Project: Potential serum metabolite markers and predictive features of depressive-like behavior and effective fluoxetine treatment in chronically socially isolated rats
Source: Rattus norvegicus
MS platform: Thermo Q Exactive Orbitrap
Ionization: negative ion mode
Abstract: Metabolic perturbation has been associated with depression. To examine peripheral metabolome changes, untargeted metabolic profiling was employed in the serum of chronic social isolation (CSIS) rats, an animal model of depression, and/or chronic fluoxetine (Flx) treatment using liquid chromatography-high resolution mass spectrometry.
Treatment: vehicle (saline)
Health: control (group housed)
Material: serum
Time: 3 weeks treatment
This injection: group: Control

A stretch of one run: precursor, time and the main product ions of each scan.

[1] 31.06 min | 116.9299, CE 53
msms = {116.9300: 100, 99.9269: 99, 73.0299: 19, 99.0098: 15}

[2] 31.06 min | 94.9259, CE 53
msms = {91.2086: 100, 88.4863: 96, 55.2724: 86, 57.1216: 81, 58.5050: 81, 56.2607: 76}

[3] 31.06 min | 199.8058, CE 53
msms = {171.0753: 100, 53.9764: 74, 58.9687: 70, 56.0540: 66}

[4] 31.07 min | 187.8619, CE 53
msms = {145.2150: 100, 72.5957: 84, 86.3946: 82, 107.6027: 77, 60.3590: 76, 94.4248: 73, 121.9280: 73, 68.0261: 70}

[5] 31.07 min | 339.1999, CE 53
msms = {183.0132: 100, 91.9730: 94, 339.2025: 67, 79.9579: 54, 53.0014: 41}

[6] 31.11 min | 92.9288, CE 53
msms = {92.9289: 100, 65.0145: 88, 65.0811: 41, 84.9945: 39, 56.8900: 37}

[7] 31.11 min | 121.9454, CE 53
msms = {61.9883: 100, 110.0932: 12, 76.4862: 11, 109.0795: 11, 104.6358: 11, 80.7927: 11, 60.3553: 10, 55.5177: 10}

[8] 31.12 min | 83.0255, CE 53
msms = {83.0256: 100, 57.0682: 38, 71.8967: 36, 54.0473: 33}

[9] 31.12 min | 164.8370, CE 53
msms = {81.9603: 100, 81.0824: 77, 136.0541: 69, 83.9219: 67}

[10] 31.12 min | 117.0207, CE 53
msms = {99.9266: 100, 109.0303: 21, 55.0685: 19}

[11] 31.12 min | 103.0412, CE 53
msms = {96.7751: 100, 72.9475: 99, 70.8818: 89, 89.2791: 87}

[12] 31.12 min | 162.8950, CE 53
msms = {61.9882: 100, 125.7118: 73, 98.2571: 73, 117.4508: 68}
